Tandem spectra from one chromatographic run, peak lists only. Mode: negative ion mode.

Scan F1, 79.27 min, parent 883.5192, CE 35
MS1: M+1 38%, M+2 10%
>20%: [329.3461, 465.3888, 553.4554, 627.3858]
<20%: [255.2641, 297.1561, 391.2542, 571.4599, 645.5197, 721.4999]

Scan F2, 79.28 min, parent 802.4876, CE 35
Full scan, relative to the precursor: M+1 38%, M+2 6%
>20%: [293.2844, 329.3642, 526.4323]
<20%: [295.3191, 311.2700, 327.2668, 490.3614, 508.3885, 756.3445, 784.5720]

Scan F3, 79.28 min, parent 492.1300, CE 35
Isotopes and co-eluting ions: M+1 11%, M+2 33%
>20%: [454.1918, 455.2408, 456.2464]
<20%: [457.2968]

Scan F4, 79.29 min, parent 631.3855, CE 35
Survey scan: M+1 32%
>20%: [407.4578, 423.4492, 455.3721, 495.3889, 555.3611, 571.5652, 613.4905]
<20%: [525.7614, 597.0767, 614.5542]

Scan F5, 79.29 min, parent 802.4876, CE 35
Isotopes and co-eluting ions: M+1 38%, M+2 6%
>20%: [293.2886, 329.3011, 526.3299]
<20%: [294.3610, 295.3149, 330.2563, 490.3324, 508.4911, 527.4314, 758.6136]

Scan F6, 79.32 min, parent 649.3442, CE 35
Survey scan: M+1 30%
>20%: [341.1973, 603.2479]
<20%: [323.1594]

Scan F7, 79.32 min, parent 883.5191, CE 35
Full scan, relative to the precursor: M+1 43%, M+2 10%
>20%: [329.3088, 465.3585, 627.4451]
<20%: [255.3039, 330.3901, 464.3494, 553.4226, 571.4645, 721.5571, 831.0819]

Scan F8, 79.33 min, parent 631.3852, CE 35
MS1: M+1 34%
>20%: [407.4496, 431.3340, 435.5283, 453.5534, 455.3619, 507.3973, 555.5611, 585.3299, 613.4340]
<20%: [525.3942]

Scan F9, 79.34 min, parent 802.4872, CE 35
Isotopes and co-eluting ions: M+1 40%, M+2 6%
>20%: [293.3267, 329.2776, 526.3806]
<20%: [295.2918, 311.2886, 327.3099, 471.8431, 490.4432, 508.2640, 767.1466]

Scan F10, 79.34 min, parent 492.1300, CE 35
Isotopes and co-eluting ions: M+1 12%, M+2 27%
>20%: [454.1852, 455.2346, 456.2340]

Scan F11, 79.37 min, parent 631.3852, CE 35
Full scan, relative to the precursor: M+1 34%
>20%: [407.4124, 435.4976, 455.3980, 613.4198]
<20%: [497.4164, 525.6287, 555.5010, 571.3328, 585.3015, 595.1142]

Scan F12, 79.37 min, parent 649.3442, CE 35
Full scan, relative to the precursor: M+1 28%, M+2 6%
>20%: [341.2302, 603.1992]
<20%: [279.2047, 323.0995, 587.7994]

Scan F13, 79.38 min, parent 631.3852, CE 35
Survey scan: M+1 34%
>20%: [408.4910, 435.4864, 436.4002, 455.5018, 456.3988, 497.5585, 596.0692, 614.5145]
<20%: [407.4377, 453.4382]

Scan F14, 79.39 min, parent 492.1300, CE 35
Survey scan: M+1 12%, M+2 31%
>20%: [454.2232, 455.4515, 456.2784]
<20%: [457.2244]

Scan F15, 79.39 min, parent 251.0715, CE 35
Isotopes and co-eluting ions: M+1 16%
>20%: [182.8006, 207.0849, 209.2384, 212.9168, 214.8159, 223.1755, 233.1460]
<20%: [160.9365, 205.2515, 210.9940]

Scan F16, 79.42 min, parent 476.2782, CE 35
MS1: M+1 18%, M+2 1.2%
>20%: [279.2277]

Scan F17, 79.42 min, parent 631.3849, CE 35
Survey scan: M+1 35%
>20%: [407.4261, 408.4953, 435.4695, 436.4285, 455.4710, 456.4419, 613.4838, 614.5211]
<20%: [586.1855, 596.1462]

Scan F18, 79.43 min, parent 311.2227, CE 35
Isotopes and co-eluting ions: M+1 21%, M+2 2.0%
>20%: [171.1198, 197.1080, 211.0980, 275.2258, 293.2333]
<20%: [183.0784, 199.2097, 201.0990, 227.1734, 267.2914]

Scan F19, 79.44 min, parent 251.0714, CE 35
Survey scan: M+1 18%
>20%: [207.0887, 209.1593, 214.9019, 223.0292, 232.8773]
<20%: [182.9656, 189.1759, 195.2001, 208.1737, 224.0690]

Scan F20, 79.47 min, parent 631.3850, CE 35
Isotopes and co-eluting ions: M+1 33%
>20%: [407.4484, 408.4829, 435.3127, 455.4056, 456.4249, 613.4570, 614.4824]
<20%: [495.1471, 571.2105, 572.1905]

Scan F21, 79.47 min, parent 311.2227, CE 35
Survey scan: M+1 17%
>20%: [211.1266, 293.2649]
<20%: [170.9948, 183.0867, 197.2064, 199.0813, 201.1371, 227.2332, 267.2181, 275.3395]

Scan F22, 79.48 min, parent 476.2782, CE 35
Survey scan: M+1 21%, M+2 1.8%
>20%: [279.2647]
<20%: [214.0887, 438.3290, 440.1866]

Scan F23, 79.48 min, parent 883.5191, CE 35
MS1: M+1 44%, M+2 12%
>20%: [329.2767, 330.3887, 465.2947, 627.2778]
<20%: [466.3489, 553.3369, 571.3490, 572.3652, 628.4107, 721.5301]

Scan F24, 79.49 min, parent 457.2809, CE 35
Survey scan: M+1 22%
>20%: [295.2927]
<20%: [202.7778, 204.9258, 291.2211, 337.1745, 411.2315, 419.3708, 421.2557, 422.2402, 439.1475]

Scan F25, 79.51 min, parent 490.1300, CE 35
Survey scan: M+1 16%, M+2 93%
>20%: [454.1695]
<20%: [452.3181]

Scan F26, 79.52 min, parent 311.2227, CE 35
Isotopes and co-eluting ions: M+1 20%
>20%: [171.0589, 211.0835, 293.2474]
<20%: [169.1317, 183.0016, 197.0660, 199.0891, 201.1604, 267.1835, 275.2553]

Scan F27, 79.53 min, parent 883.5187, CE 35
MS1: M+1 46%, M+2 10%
>20%: [329.3627, 330.2819, 465.3696, 627.3607]
<20%: [297.2074, 466.3579, 553.3727, 571.6447, 628.3934, 721.5340]

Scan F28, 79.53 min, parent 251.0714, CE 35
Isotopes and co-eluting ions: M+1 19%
>20%: [207.0532, 207.9902, 209.1794, 214.8713, 222.1738, 223.1323, 233.1178]
<20%: [83.0515, 96.9050, 236.1193]

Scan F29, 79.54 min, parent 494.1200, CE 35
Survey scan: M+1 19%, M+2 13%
>20%: [456.2256, 457.2909, 458.1968]
<20%: [447.9197, 455.2466, 475.2144]

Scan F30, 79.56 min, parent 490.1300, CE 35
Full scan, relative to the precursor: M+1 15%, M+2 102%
>20%: [454.2076]
<20%: [452.2291]

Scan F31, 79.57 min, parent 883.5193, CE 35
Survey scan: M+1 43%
>20%: [329.3060, 465.4242, 627.3304]
<20%: [255.2597, 330.3668, 391.2734, 553.5123, 571.3283, 628.4713, 721.5130]

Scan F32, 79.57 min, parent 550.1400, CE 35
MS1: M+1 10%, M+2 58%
>20%: [219.8575, 454.2939, 514.1736]
<20%: [202.0079, 221.0534, 279.9087, 462.2291, 506.3991, 512.2015, 532.2861]

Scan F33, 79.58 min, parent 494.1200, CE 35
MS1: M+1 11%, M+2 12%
>20%: [456.2739, 457.4126, 458.2288]
<20%: [450.2041, 455.2172, 475.3596]

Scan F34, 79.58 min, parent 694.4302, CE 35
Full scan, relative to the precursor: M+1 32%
>20%: [634.4421]
<20%: [631.6960, 647.9737, 648.5865, 675.7429]

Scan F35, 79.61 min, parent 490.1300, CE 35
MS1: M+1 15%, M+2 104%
>20%: [454.1636]
<20%: [455.2278]

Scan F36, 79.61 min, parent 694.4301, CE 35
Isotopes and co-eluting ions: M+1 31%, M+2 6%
>20%: [634.4402]
<20%: [631.4518, 648.3612, 658.2353, 676.9640]

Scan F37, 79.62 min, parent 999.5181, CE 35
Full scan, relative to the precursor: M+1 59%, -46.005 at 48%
>20%: [607.6180, 681.1816, 684.3898, 719.2346, 799.8717, 930.8743, 939.7729, 944.4761, 963.5645, 973.1965]

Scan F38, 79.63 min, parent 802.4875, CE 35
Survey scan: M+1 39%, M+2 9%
>20%: [293.3069, 329.3243, 526.3877]
<20%: [294.3096, 311.2424, 330.3386, 472.1102, 490.3137, 527.5415, 743.5966]

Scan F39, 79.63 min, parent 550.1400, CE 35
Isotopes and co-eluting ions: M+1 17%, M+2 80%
>20%: [219.9169, 454.3156, 514.1027]
<20%: [201.8953, 256.8064, 327.2987, 503.2681, 512.5948, 532.0894]

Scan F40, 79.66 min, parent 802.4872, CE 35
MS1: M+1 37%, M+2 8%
>20%: [293.2246, 329.3055, 526.4679]
<20%: [229.0332, 295.1706, 311.3865, 490.1719, 508.2642]

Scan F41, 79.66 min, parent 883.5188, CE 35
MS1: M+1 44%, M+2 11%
>20%: [329.2751, 465.2249, 627.2892]
<20%: [255.3088, 297.1250, 391.3540, 553.3135, 571.4803, 721.5460, 837.4780]

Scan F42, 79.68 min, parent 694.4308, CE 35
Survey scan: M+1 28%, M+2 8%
>20%: [634.4048]
<20%: [631.5004, 648.3619, 676.1623]

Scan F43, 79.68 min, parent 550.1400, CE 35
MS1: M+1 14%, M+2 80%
>20%: [219.8983, 454.3096, 514.0937]
<20%: [201.8387, 506.2189, 512.1243, 513.4822, 514.8207, 531.3523, 532.4911]

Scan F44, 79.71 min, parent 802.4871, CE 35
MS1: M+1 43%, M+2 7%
>20%: [293.3217, 329.2794]
<20%: [311.1652, 327.1859, 472.3220, 508.3604, 526.3806, 740.2806, 756.2610, 783.7092]

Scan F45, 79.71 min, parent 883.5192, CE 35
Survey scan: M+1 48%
>20%: [329.3662, 465.3644, 627.4362]
<20%: [255.2211, 297.1710, 391.3018, 553.2652, 571.4230, 703.4828, 721.5338]

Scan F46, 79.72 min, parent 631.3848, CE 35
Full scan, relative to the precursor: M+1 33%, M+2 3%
>20%: [407.3106, 408.0496, 453.2614, 455.4396, 495.6989, 513.4080, 575.3187, 584.8901, 595.1915, 613.4785]

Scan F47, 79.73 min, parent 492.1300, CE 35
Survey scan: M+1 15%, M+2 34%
>20%: [454.2103, 456.2955]
<20%: [455.2085]

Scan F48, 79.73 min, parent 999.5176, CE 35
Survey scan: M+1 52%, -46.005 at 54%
>20%: [918.4043, 928.8013, 941.8723, 953.6675, 955.2355, 981.8867]
<20%: [639.2350, 643.2388, 751.2219, 815.6422]

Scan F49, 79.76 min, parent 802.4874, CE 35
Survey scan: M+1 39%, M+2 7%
>20%: [293.2413, 329.3140]
<20%: [295.3043, 311.2790, 472.3833, 490.3406, 508.4473, 526.4481, 784.3854]

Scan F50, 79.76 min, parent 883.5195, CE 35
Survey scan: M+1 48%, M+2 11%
>20%: [329.2408, 465.4043, 553.4479, 627.3752]
<20%: [330.2003, 391.1065, 409.3793, 571.4636, 721.3657, 806.3806]

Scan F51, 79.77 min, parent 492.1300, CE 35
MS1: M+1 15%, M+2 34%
>20%: [454.2022, 455.3852, 456.2372]
<20%: [457.2831]

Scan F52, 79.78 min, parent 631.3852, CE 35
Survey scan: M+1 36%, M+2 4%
>20%: [407.2735, 435.1873, 435.9153, 455.3417, 585.0110, 596.2845, 613.5799, 621.6408]
<20%: [497.4298, 500.5724]

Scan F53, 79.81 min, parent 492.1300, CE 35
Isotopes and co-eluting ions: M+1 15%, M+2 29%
>20%: [454.1922, 456.2382]
<20%: [455.2698]

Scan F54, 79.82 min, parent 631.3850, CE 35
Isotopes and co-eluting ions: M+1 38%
>20%: [455.4753, 596.0686, 597.6756, 613.4787]
<20%: [435.4761, 487.2859, 584.7219, 589.1376, 589.7707, 595.0541]

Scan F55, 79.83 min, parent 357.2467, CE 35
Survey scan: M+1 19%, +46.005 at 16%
>20%: [339.2736]
<20%: [229.1559, 241.1166, 243.1290, 271.3333, 283.2750, 285.2163, 299.2763, 313.1322, 323.3194]

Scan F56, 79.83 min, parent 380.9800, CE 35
>20%: [118.8544, 168.8787, 295.2761, 312.3068, 343.2950, 345.1757, 361.0544, 363.2273]
<20%: [216.9200, 362.2916]

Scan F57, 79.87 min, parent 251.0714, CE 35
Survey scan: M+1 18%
>20%: [183.0133, 206.9722, 207.9834, 209.2184, 214.9101, 222.1893, 223.1613, 233.1098]
<20%: [195.1301, 206.1729]

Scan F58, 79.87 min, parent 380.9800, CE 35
>20%: [231.0064, 307.1788, 312.3478, 319.2122, 335.1526, 337.2803, 341.2258, 344.2536, 352.2961, 363.3885]

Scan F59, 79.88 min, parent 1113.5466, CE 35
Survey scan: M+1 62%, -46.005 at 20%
>20%: [580.4656, 729.5962, 770.4014, 861.6808, 933.4819, 951.8119, 966.5032, 1081.7371]
<20%: [465.3832, 932.3025]

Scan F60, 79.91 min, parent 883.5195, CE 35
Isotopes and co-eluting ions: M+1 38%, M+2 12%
>20%: [329.2871, 465.3360, 627.3951]
<20%: [255.2610, 330.3777, 553.2693, 571.4379, 572.3896, 628.4311, 832.4822]

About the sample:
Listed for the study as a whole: food metagenome, blank sample
Instrument: LTQ-FT (Thermo Fisher Scientific)
Sample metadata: food: Tofu; organism: food metagenome
Study: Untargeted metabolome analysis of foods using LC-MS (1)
